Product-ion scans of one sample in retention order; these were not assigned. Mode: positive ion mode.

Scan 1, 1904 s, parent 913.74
913.66 <999> / 869.42 <16> / 853.79 <13> / 844.49 <18> / 807.63 <18> / 793.21 <12> / 785.12 <53> / 678.45 <13> / 659.43 <27> / 657.61 <28> / 656.49 <189> / 655.49 <63> / 642.46 <31> / 633.68 <18> / 632.32 <26> / 631.50 <15> / 629.48 <21> / 616.51 <129> / 615.50 <104> / 614.65 <54> / 613.76 <20> / 602.36 <11> / 559.41 <26> / 482.79 <11> / 363.58 <14> / 361.18 <33> / 339.40 <10> / 335.24 <15>

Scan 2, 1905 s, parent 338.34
338.28 <123> / 321.21 <999> / 320.36 <24> / 309.21 <22> / 303.21 <626> / 296.18 <27> / 282.33 <47> / 268.27 <56> / 256.24 <622> / 254.23 <80> / 247.24 <22> / 240.34 <37> / 233.23 <27> / 226.15 <55> / 212.12 <47> / 198.20 <40> / 191.15 <44> / 177.06 <31> / 170.23 <21> / 163.11 <42> / 156.14 <21> / 149.03 <54> / 135.02 <37> / 120.91 <27> / 108.88 <27>

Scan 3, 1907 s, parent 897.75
889.24 <44> / 880.78 <53> / 854.57 <32> / 661.48 <28> / 642.63 <137> / 641.48 <999> / 640.62 <86> / 622.76 <33> / 619.61 <31> / 615.48 <336> / 614.45 <191> / 613.50 <372> / 612.95 <44> / 600.19 <31> / 599.33 <70> / 588.69 <57> / 580.66 <52> / 321.24 <258> / 319.33 <124>

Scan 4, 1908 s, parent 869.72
870.03 <118> / 840.75 <21> / 832.48 <36> / 812.56 <30> / 809.87 <23> / 801.89 <30> / 754.51 <34> / 734.44 <44> / 710.80 <53> / 701.53 <68> / 684.62 <26> / 672.59 <28> / 666.87 <23> / 614.57 <226> / 613.46 <999> / 588.28 <62> / 587.03 <21> / 379.07 <24> / 357.00 <25> / 319.17 <427>

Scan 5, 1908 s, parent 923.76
902.89 <67> / 890.08 <92> / 882.13 <39> / 867.39 <79> / 865.20 <40> / 807.42 <76> / 805.80 <54> / 783.57 <210> / 747.51 <214> / 721.49 <71> / 714.84 <124> / 669.12 <93> / 652.70 <68> / 643.63 <51> / 642.50 <408> / 641.51 <572> / 640.41 <999> / 639.57 <73> / 629.75 <59> / 627.51 <140> / 626.29 <93> / 614.49 <108> / 613.43 <161> / 604.69 <76> / 573.02 <75> / 516.95 <83> / 320.27 <141> / 319.33 <188>

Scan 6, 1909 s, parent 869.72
869.66 <999> / 851.08 <17> / 812.54 <7> / 809.40 <11> / 801.71 <6> / 794.61 <8> / 767.91 <7> / 759.42 <6> / 748.82 <7> / 744.84 <10> / 733.64 <22> / 708.10 <13> / 699.07 <5> / 685.44 <22> / 639.24 <8> / 630.56 <11> / 613.65 <123> / 611.72 <9> / 555.20 <5> / 549.48 <18> / 545.50 <10> / 477.28 <9> / 363.33 <5> / 319.30 <30> / 299.02 <5>

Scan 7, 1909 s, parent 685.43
685.77 <368> / 667.81 <143> / 667.26 <268> / 659.44 <193> / 655.23 <230> / 654.60 <283> / 639.08 <161> / 627.55 <423> / 625.05 <854> / 616.59 <289> / 609.17 <167> / 602.64 <127> / 597.59 <196> / 574.53 <207> / 568.86 <370> / 567.65 <344> / 548.68 <999> / 539.37 <315> / 531.70 <109> / 507.56 <208> / 503.46 <319> / 448.09 <102> / 375.17 <164> / 341.87 <122> / 333.14 <176> / 271.17 <120> / 249.20 <116> / 198.91 <134>

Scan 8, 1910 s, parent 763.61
763.74 <310> / 719.71 <68> / 708.79 <44> / 703.49 <414> / 695.82 <198> / 681.45 <73> / 667.15 <99> / 657.07 <184> / 654.22 <97> / 646.19 <233> / 643.52 <144> / 635.61 <51> / 605.47 <107> / 604.52 <196> / 602.34 <293> / 601.59 <82> / 592.18 <101> / 587.72 <111> / 583.20 <70> / 549.83 <84> / 546.61 <63> / 535.45 <57> / 506.18 <105> / 490.84 <106> / 434.24 <143> / 427.33 <50> / 393.22 <999> / 357.21 <69>

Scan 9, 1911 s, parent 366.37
366.43 <120> / 285.29 <275> / 284.31 <999> / 283.76 <29>

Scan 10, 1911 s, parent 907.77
890.54 <29> / 848.62 <326> / 846.25 <33> / 819.32 <33> / 792.39 <32> / 789.84 <42> / 788.46 <46> / 780.38 <66> / 759.20 <73> / 713.97 <33> / 704.87 <29> / 680.83 <49> / 629.73 <52> / 626.33 <68> / 625.40 <999> / 605.50 <40> / 603.65 <316> / 530.16 <25> / 456.41 <59> / 341.15 <24> / 321.41 <38> / 283.42 <43>

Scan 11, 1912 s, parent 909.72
909.65 <999> / 881.33 <7> / 874.18 <30> / 873.31 <15> / 865.58 <8> / 863.08 <11> / 849.50 <69> / 821.39 <7> / 803.40 <5> / 794.99 <10> / 788.99 <5> / 773.34 <10> / 735.45 <7> / 723.28 <9> / 653.36 <54> / 639.60 <15> / 627.47 <7> / 626.42 <120> / 625.58 <20> / 613.34 <129> / 604.79 <15> / 577.64 <5> / 568.65 <10> / 338.17 <9> / 319.34 <6> / 303.17 <6>

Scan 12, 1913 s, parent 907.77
908.07 <369> / 907.54 <999> / 873.77 <12> / 871.20 <11> / 847.43 <311> / 839.68 <16> / 788.73 <13> / 787.44 <70> / 771.66 <20> / 770.76 <17> / 757.10 <16> / 728.46 <21> / 721.84 <12> / 702.53 <12> / 655.59 <16> / 634.98 <9> / 626.04 <10> / 625.36 <72> / 619.16 <13> / 607.53 <13> / 577.33 <17> / 549.89 <12> / 547.74 <10> / 517.76 <11> / 495.45 <9> / 429.15 <12> / 339.23 <27> / 259.81 <10>

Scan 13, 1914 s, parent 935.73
936.02 <196> / 935.51 <999> / 917.46 <19> / 875.90 <88> / 875.29 <73> / 829.23 <18> / 817.28 <7> / 798.79 <9> / 777.53 <9> / 755.73 <11> / 665.28 <7> / 653.48 <9> / 639.66 <7> / 635.70 <6> / 619.43 <7> / 574.58 <13> / 459.95 <6>

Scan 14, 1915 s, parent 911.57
749.46 <95> / 658.36 <112> / 657.36 <999> / 655.36 <110> / 627.64 <25> / 615.41 <71> / 613.61 <39> / 495.32 <42> / 346.98 <23>

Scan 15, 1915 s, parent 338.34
322.38 <999> / 321.86 <116> / 320.98 <51> / 304.35 <653> / 303.49 <52> / 298.30 <53> / 297.36 <101> / 296.07 <57> / 293.21 <49> / 281.04 <62> / 271.22 <99> / 269.14 <72> / 265.31 <45> / 257.08 <347> / 256.17 <270> / 255.20 <89> / 254.68 <45> / 243.17 <50> / 232.96 <118> / 198.09 <48> / 193.98 <51> / 191.95 <48> / 190.99 <78> / 184.67 <46> / 182.10 <75> / 163.97 <45> / 156.24 <48> / 128.01 <42>

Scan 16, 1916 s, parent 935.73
935.71 <117> / 919.78 <64> / 918.41 <102> / 900.46 <50> / 894.53 <80> / 877.24 <71> / 876.42 <200> / 833.30 <28> / 799.79 <45> / 795.56 <24> / 785.66 <78> / 679.55 <113> / 654.86 <24> / 653.66 <320> / 651.70 <108> / 639.47 <999> / 637.73 <64> / 622.22 <30> / 595.18 <75> / 519.20 <26>

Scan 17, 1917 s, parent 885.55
885.50 <999> / 827.51 <6> / 723.46 <28> / 657.33 <137> / 631.30 <107> / 628.48 <8> / 613.65 <7> / 405.00 <7>

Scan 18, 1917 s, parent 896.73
897.04 <214> / 896.51 <999> / 877.98 <9> / 828.42 <10> / 776.10 <9> / 770.42 <6> / 761.03 <6> / 760.41 <14> / 663.18 <9> / 639.40 <281> / 634.56 <7> / 614.43 <9> / 613.54 <133> / 359.09 <11> / 319.34 <62> / 301.23 <7>

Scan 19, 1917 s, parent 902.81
885.90 <178> / 885.36 <73> / 884.45 <53> / 858.53 <44> / 830.36 <70> / 786.59 <166> / 784.65 <70> / 769.58 <122> / 766.45 <208> / 728.53 <142> / 725.42 <78> / 722.91 <96> / 698.91 <59> / 667.07 <125> / 646.02 <95> / 644.86 <45> / 630.65 <97> / 617.65 <82> / 615.48 <50> / 614.90 <87> / 603.60 <999> / 602.83 <74> / 571.02 <99> / 561.17 <111> / 363.46 <84>

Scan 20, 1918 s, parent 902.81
886.44 <35> / 885.46 <238> / 875.31 <51> / 845.53 <85> / 843.55 <419> / 826.14 <97> / 822.55 <34> / 818.28 <167> / 797.45 <40> / 787.37 <45> / 783.56 <62> / 767.60 <72> / 767.00 <83> / 729.59 <45> / 717.05 <100> / 715.64 <62> / 693.42 <59> / 686.45 <75> / 633.10 <83> / 619.74 <83> / 618.56 <115> / 604.48 <393> / 603.51 <999> / 586.71 <34> / 585.22 <37> / 479.38 <34> / 412.33 <123> / 351.25 <62>

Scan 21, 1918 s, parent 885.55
885.41 <40> / 723.52 <218> / 658.26 <88> / 657.31 <999> / 632.39 <69> / 631.27 <834> / 629.47 <62> / 569.32 <27> / 495.35 <80> / 469.34 <120>

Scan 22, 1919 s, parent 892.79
893.02 <999> / 875.57 <62> / 874.65 <129> / 873.73 <113> / 857.56 <133> / 846.62 <25> / 834.09 <91> / 832.67 <399> / 831.21 <52> / 776.21 <111> / 772.62 <328> / 756.49 <78> / 724.39 <136> / 714.73 <98> / 704.71 <54> / 687.70 <72> / 639.20 <53> / 626.26 <66> / 391.50 <55> / 371.31 <114> / 331.36 <40>

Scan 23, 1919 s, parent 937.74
937.69 <137> / 919.61 <56> / 908.04 <98> / 903.43 <44> / 892.57 <39> / 878.72 <229> / 870.91 <20> / 841.59 <23> / 818.68 <84> / 818.03 <70> / 813.59 <44> / 802.48 <134> / 757.66 <24> / 685.60 <45> / 682.29 <29> / 681.43 <66> / 655.55 <570> / 654.83 <39> / 653.56 <185> / 641.50 <999> / 640.56 <143> / 639.59 <536> / 624.93 <43> / 599.49 <33> / 598.78 <31> / 333.30 <25> / 318.99 <47>

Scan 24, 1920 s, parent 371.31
371.26 <392> / 355.27 <141> / 354.50 <76> / 353.13 <240> / 335.15 <35> / 330.02 <35> / 329.05 <130> / 327.90 <62> / 327.28 <47> / 325.29 <51> / 303.02 <58> / 301.22 <27> / 290.12 <120> / 284.34 <47> / 261.02 <32> / 259.06 <999> / 254.72 <339> / 250.31 <44> / 247.14 <27> / 240.92 <294> / 235.03 <50> / 228.36 <42> / 220.05 <42> / 217.00 <62> / 208.14 <26> / 146.91 <721> / 128.90 <463> / 110.92 <333>

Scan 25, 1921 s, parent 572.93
573.32 <110> / 555.35 <40> / 554.74 <62> / 528.46 <23> / 527.06 <42> / 513.06 <22> / 504.67 <37> / 502.38 <20> / 498.85 <45> / 457.27 <34> / 441.41 <34> / 436.98 <36> / 318.84 <999> / 317.89 <127> / 316.85 <363>

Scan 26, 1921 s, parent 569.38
569.29 <999> / 554.08 <60> / 552.58 <48> / 551.33 <299> / 550.44 <85> / 533.82 <128> / 522.28 <34> / 518.43 <96> / 510.86 <212> / 503.49 <44> / 501.27 <144> / 500.58 <106> / 489.29 <156> / 456.37 <63> / 453.61 <75> / 437.04 <40> / 432.96 <95> / 429.52 <94> / 412.87 <59> / 402.24 <76> / 401.28 <78> / 399.87 <41> / 393.18 <239> / 372.80 <94> / 367.24 <83> / 347.20 <75> / 286.91 <45> / 204.95 <52>

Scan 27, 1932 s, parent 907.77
861.86 <289> / 627.33 <78> / 626.56 <999>

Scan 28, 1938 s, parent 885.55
885.54 <999> / 657.17 <217> / 631.35 <284> / 627.42 <15>

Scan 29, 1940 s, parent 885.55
885.39 <414> / 723.70 <999> / 657.45 <180> / 631.25 <614> / 629.58 <71> / 469.26 <378>

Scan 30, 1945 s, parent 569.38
569.07 <602> / 551.17 <807> / 523.47 <999> / 329.25 <81> / 262.03 <646>

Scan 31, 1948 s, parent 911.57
911.52 <999> / 749.49 <107> / 657.40 <799> / 627.46 <53>

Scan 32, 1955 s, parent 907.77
907.80 <999> / 625.73 <187> / 607.39 <40>

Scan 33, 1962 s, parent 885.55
657.19 <272> / 632.50 <999> / 631.12 <506>

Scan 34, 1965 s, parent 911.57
721.33 <23> / 658.38 <260> / 657.34 <999> / 613.36 <79>

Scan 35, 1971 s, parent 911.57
911.69 <261> / 793.23 <94> / 740.36 <70> / 657.36 <999> / 495.28 <42>

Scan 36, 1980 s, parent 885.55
885.56 <999> / 829.55 <114> / 750.53 <59> / 657.49 <165> / 631.54 <35> / 628.42 <110>

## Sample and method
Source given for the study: sea water
MS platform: TSQ Vantage (Thermo Scientific)
Material: surface seawater
Setting: coastal bay, surface water
Method: reverse phase LC, TSQ Vantage SRM, ESI
Dataset: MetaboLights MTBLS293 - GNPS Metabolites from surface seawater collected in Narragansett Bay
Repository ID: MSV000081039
